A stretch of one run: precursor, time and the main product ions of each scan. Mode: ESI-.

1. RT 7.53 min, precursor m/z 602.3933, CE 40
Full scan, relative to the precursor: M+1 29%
227.2012	100
602.3964	43
78.9577	34
116.9275	18
152.9947	16
374.1881	9
222.0567	6
118.0360	6
84.0423	6
161.9075	5
112.9052	5

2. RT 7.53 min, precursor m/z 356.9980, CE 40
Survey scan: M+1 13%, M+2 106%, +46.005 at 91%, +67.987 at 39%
316.9854	100
336.9916	85
296.9956	54
224.8421	46
266.9866	46
276.9899	43
288.9896	39
240.9873	32
288.9380	31
242.9850	28
131.9478	27
248.8722	25

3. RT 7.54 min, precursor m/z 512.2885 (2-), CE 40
267.2328	100
512.2901	52
152.9944	38
78.9577	26
253.2181	10
757.3505	10
603.3435	8
268.2349	7
102.9556	5
303.4446	5
104.9528	4
183.6932	4
74.9363	4
96.9690	3

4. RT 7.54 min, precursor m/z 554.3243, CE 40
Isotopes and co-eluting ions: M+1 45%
267.2326	100
554.3263	47
78.9578	40
152.9947	34
221.2160	12
421.2380	10
267.2013	8
221.1897	8
486.2355	5
57.9078	4
96.9679	4
147.0388	4
102.9806	3
75.9699	3

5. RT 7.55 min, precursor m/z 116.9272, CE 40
116.9276	100
99.9245	18
100.9247	3

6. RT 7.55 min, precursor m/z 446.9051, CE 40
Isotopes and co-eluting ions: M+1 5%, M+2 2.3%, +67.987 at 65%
174.9551	100
146.9599	50
242.9429	49
310.9310	6
426.9894	4
118.9653	3

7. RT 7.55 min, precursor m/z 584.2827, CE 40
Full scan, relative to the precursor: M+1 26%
225.1852	100
422.2302	34
584.2809	33
152.9945	31
78.9576	24
196.0374	11
174.9553	10
268.0590	8
121.9999	6
175.9585	5
146.9614	5
242.9422	4
540.3099	4
112.9841	4

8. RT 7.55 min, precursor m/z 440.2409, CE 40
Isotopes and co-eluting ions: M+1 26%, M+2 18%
219.7947	100
284.2229	79
100.0391	68
243.1964	64
59.0127	45
235.9249	42
174.9552	38
440.2427	32
304.9134	28
146.9592	25
244.1057	16
342.6502	16
307.7073	13

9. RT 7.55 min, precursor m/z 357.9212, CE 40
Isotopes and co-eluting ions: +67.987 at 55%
219.3997	100
219.4263	36
290.9866	24
88.7516	18
69.0131	17
79.2461	17

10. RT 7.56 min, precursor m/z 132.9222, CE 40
115.9194	100
132.9222	10
116.9194	9
117.9171	6
100.9322	5

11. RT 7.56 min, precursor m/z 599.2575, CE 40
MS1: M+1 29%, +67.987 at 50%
295.2636	100
463.2824	54
218.0442	24
531.2684	24
78.9577	17
167.0108	11
112.9845	7
110.9838	6
295.2258	5
296.2671	4
152.9949	4
268.2389	3
185.0202	3
267.2324	3

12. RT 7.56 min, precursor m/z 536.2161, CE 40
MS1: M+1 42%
115.9194	100
130.9428	57
219.0098	28
100.9323	26
218.9829	13
116.9269	7
449.5144	5
210.8688	5
219.8778	5
274.8930	5

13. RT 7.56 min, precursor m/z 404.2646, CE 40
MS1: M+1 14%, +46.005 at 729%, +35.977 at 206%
100.0390	100
284.2222	65
220.2341	45
200.8805	15
268.2364	13
183.1747	12
112.9844	10
131.9437	10
240.9877	9
364.9861	8
59.9781	7

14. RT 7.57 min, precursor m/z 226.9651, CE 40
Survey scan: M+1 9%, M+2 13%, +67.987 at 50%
158.9773	100
130.9823	96
114.9874	20
162.9980	14
86.9927	14
102.9877	13
206.9878	12
142.9917	12
92.9945	11
70.9976	10
178.9913	9
159.9793	6
159.0072	5
107.8648	5

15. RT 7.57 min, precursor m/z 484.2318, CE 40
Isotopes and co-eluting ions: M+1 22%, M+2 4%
78.9580	100
484.2313	51
96.9683	8

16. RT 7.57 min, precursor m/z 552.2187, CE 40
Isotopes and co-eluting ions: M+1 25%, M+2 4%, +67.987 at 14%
78.9578	100
484.2311	50
96.9684	7
484.3112	2

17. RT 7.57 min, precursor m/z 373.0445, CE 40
357.0139	100
225.0074	52
208.9757	36
373.0457	27
358.9899	16
174.9550	14
146.9602	12
304.9132	10
358.0143	10
282.9958	10
266.9639	8
150.9877	8
352.9856	7
248.9957	6

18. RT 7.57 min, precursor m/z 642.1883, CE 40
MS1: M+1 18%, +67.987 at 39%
254.9259	100
186.9380	99
78.9577	68
218.8395	39
218.8658	16
296.9366	15
228.9486	12
160.9607	12
602.7250	9
284.9746	8
253.2165	8
606.8583	8
193.9952	7
285.9721	7

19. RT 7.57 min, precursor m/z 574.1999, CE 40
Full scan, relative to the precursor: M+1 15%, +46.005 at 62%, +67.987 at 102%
186.9380	100
78.9578	47
218.9982	21
96.9681	11
228.9492	9
218.9719	7
258.9587	6
58.0284	6
118.9496	5
160.9613	4
242.2143	4
96.9610	3
76.8735	3

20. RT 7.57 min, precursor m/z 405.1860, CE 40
112.9841	100
337.1995	93
200.8801	92
100.0391	88
268.8674	62
240.9901	59
269.2120	55
224.8385	52
364.9880	51
172.8848	48
218.9715	46
281.0019	43
384.9930	41
209.0788	34

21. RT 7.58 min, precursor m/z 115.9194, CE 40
115.9197	100
99.9245	35
100.9246	1

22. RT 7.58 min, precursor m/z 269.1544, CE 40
269.1556	100
251.2014	14
253.1227	11
155.1068	7
178.0990	7
171.1019	5
62.9629	5
200.8800	5
163.0755	4
172.8851	4
228.9892	4
248.9970	3
252.1162	2
116.9946	1

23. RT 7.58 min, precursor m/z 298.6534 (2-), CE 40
152.9947	100
267.2324	81
78.9578	39
217.9022	38
79.9562	33
278.9812	27
217.8751	21
98.9547	12
238.9928	10
268.2375	10
250.9926	9
94.9236	8
303.4530	7
96.9681	6

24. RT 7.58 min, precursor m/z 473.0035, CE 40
218.1369	100
392.9791	13
268.8682	12
200.8802	12
337.1989	12
333.9955	9
161.0073	9

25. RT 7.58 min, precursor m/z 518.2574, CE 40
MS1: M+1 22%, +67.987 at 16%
112.9844	100
218.7664	78
134.0459	36
253.2162	27
382.2298	23
78.9580	21
248.0953	18
360.9850	17
222.9049	16

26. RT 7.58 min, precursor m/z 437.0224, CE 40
269.2117	100
268.2357	36
267.2322	19
78.9574	14
269.2396	13
164.9264	11
167.0106	10
110.9845	9
251.2022	8
416.9778	6
174.9565	6
80.9642	5
376.9820	4
252.9910	4

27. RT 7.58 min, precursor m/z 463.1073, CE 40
295.2640	100
78.9578	11
167.0104	10
110.9840	8
296.2670	3
185.0209	2

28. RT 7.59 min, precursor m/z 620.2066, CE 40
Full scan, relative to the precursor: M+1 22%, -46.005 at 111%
78.9577	100
186.9382	52
217.9032	44
152.9944	38
217.8765	18
96.9681	12
484.2331	8
286.0824	7
230.0545	6
532.0781	5
602.0364	5
130.0072	5

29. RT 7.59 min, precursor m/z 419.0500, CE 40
373.0461	100
357.0149	73
223.1690	60
378.9817	57
338.9857	55
358.9889	54
225.0053	49
398.9891	46
181.9370	43
123.8483	35
97.9002	35
266.9856	34

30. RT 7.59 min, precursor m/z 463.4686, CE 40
295.2642	100
167.0105	11
78.9578	10
110.9840	7
296.2674	5
185.0213	2
199.1699	2
295.2933	2

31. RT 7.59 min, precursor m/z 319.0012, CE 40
112.9845	100
278.9843	90
251.1075	42
114.9890	41
298.9910	38
214.9927	37
166.9927	25
259.0003	24
250.9939	21
168.9613	18
202.9906	18
73.0845	17
228.9900	17
114.9332	16

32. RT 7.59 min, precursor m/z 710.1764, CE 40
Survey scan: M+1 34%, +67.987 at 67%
186.9388	100
218.8833	88
78.9577	66
254.9263	59
341.9866	21
479.9879	17
642.1966	14
318.9155	12
250.9312	12
409.3507	12
231.9539	11
150.0276	10

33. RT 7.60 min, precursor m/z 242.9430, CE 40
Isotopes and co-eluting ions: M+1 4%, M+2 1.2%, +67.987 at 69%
174.9552	100
146.9601	77
118.9650	18
220.1367	4
160.9758	4

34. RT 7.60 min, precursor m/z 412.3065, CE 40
218.1895	100
218.2164	88
352.9868	27
198.2457	20
323.0886	17
209.0936	17
214.7502	16
89.8944	15

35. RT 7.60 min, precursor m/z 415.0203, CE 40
354.9911	100
326.9915	83
306.7319	76
314.9893	72
262.7267	72
386.2418	72
120.9610	70
66.0975	70
103.9062	67
313.7881	67
178.9931	67
261.2900	65
170.8996	64

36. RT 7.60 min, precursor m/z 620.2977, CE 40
78.9578	100
186.9379	44
152.9946	36
620.2949	31
218.8262	19
218.7993	18
96.9682	8
267.2339	7
319.2505	6
286.0859	6
484.2330	6
228.9483	5
156.0888	4
52.0242	4

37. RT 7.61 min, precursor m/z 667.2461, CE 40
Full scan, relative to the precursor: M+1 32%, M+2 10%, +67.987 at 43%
295.2639	100
463.2818	47
112.9844	32
199.1692	26
531.2729	17
78.9579	15
167.0106	14
464.2052	13
110.9836	9
396.2151	9
196.0367	7
406.4616	6
527.9399	6
103.0591	6

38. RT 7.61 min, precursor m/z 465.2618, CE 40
297.2728	100
200.1729	93
397.2185	87
297.2437	86
199.1691	50
295.2630	48
296.2672	48
78.9578	38
268.2359	26
110.9836	15
167.0109	13
267.2330	9
279.2342	8
169.0153	8

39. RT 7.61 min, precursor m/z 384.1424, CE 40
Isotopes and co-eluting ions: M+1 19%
112.9843	100
187.0966	17
125.0957	17
248.9595	15
384.1414	13
219.0305	13
180.9722	13
78.9578	2
97.0646	2

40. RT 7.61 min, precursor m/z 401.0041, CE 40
219.0496	100
340.9838	28
112.9849	26
380.9939	22
360.9947	19
252.9876	14
290.9876	14
320.9936	13
300.9944	12
271.1586	12
104.8946	11

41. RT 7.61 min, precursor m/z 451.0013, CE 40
100.0391	100
283.2632	99
284.2227	82
220.0177	37
253.2168	28
78.9581	20
183.1743	16
283.2279	15
96.9589	14
285.2258	14
167.0106	9
282.2528	9
223.1707	7
254.2213	7

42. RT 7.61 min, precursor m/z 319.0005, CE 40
112.9842	100
219.7860	93
278.9872	65
318.9990	59
114.9887	58
298.9933	57
116.9944	31
194.9858	26
214.9922	26
238.9933	23
228.9875	22
290.9863	20
190.9933	20
166.9930	18

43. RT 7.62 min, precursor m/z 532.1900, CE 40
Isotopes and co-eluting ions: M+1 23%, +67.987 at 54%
199.1696	100
396.2151	60
296.2670	52
464.2864	46
78.9577	22
464.2037	20
295.2639	14
196.0368	11
267.2334	7
110.9841	6
167.0105	5
112.9845	4
464.3558	3
140.0107	3

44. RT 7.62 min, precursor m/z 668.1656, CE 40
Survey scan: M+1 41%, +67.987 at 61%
199.1695	100
396.2153	37
464.2044	31
112.9840	29
296.2677	23
464.2871	17
78.9581	17
196.0378	12
295.2629	8
89.9962	8
360.7703	7
129.0566	7
111.8564	6

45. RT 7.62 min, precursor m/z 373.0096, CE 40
357.0136	100
218.2027	98
208.9752	43
174.9551	36
304.9145	34
225.0070	33
352.9878	28
146.9603	27
248.9955	22
228.9886	20
264.9894	20
358.9941	17
292.9865	17
312.9887	14

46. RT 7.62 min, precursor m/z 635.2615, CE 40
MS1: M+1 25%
78.9577	100
152.9944	63
171.0053	40
635.2617	24
158.9775	15
407.2188	15
318.3230	8
144.9502	7
170.9912	6
108.9011	6

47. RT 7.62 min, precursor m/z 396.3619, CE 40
199.1700	100
78.9578	12
196.0372	9
200.1729	4
140.0106	4

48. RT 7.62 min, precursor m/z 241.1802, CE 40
241.1801	100
104.9523	86
110.9742	48
154.9919	47
220.9832	33
59.0125	23
200.9960	22
192.9881	20
221.0039	20
224.8341	15
137.0004	14
112.9842	13
157.0070	11
85.9168	10

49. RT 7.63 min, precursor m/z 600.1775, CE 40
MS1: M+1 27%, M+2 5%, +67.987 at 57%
199.1695	100
396.2145	54
219.0119	26
464.2043	25
296.2673	19
78.9577	18
112.9844	17
196.0365	16
464.2882	12
295.2640	7
532.2775	6
547.8424	3
267.2333	3
200.1726	3

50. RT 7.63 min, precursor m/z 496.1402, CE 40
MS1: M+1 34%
78.9576	100
219.0739	78
496.1419	71
152.9950	58
199.1692	28
115.9193	26
196.8947	23
219.0544	21
178.8824	19
460.1216	19
99.9244	18
268.2378	17
218.2726	13
218.2610	12

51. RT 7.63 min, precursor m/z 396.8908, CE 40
199.1698	100
78.9578	13
200.1729	12
196.0372	8
140.0108	5

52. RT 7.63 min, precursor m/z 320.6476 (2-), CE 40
116.9270	100
219.4840	72
152.9948	39
267.2345	34
300.9894	30
78.9580	27
106.9796	19
79.9560	19
219.5105	16
240.9883	16
176.0712	15
138.0213	15
280.9848	14
421.2382	14

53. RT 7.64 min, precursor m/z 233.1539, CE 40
233.1544	100
164.9261	31
217.9032	29
136.9312	21
217.8758	19
204.9889	10
166.9921	9
116.9944	9
84.8721	5
192.9908	5
132.0341	5
93.9688	4
213.8117	4

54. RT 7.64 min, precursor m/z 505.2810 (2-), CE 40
267.2324	100
253.2168	84
219.0007	50
152.9950	46
78.9579	38
505.2827	37
269.2129	37
164.9262	36
437.2331	35
174.9553	30
219.0262	29
380.9962	18
340.9816	17
136.0770	12

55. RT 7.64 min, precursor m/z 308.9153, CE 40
104.9526	100
218.1800	76
204.9881	32
288.9895	22
268.9843	19
240.9886	17
241.1807	12
224.9948	12
96.9582	8
242.9860	8
240.9312	8
79.9569	6

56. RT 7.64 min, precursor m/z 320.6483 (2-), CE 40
116.9273	100
218.8094	51
152.9946	50
218.8363	40
267.2337	36
300.9912	35
79.9563	26
78.9580	20
240.9888	17
252.9878	16
260.9979	14
421.2375	13
204.9886	13
206.8976	13

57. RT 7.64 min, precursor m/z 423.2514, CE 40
226.1889	100
225.1854	40
255.2327	12
78.9578	8
227.1991	3
152.9949	2

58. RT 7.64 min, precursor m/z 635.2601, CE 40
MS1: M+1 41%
78.9577	100
152.9949	59
171.0054	44
635.2617	25
224.8320	14
407.2223	12
224.8540	11
158.9767	9
318.9957	6
197.0767	6

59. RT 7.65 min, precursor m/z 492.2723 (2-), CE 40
227.2010	100
492.2724	85
267.2327	80
424.2388	62
220.5658	61
152.9950	60
78.9577	37
225.1852	28
295.2638	28
226.1883	21
296.2665	19
295.2277	19
344.9408	14
799.7979	12

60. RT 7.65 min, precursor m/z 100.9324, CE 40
100.9322	100
85.9996	4
83.9293	1
57.0332	1

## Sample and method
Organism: Edwardsiella tarda
Instrument: Agilent 6470A
Treatment: control (no arginine)
Medium: M9 minimal medium
Time: 5 h
Material: Bacterial cells
Strain: ATCC 15947
Run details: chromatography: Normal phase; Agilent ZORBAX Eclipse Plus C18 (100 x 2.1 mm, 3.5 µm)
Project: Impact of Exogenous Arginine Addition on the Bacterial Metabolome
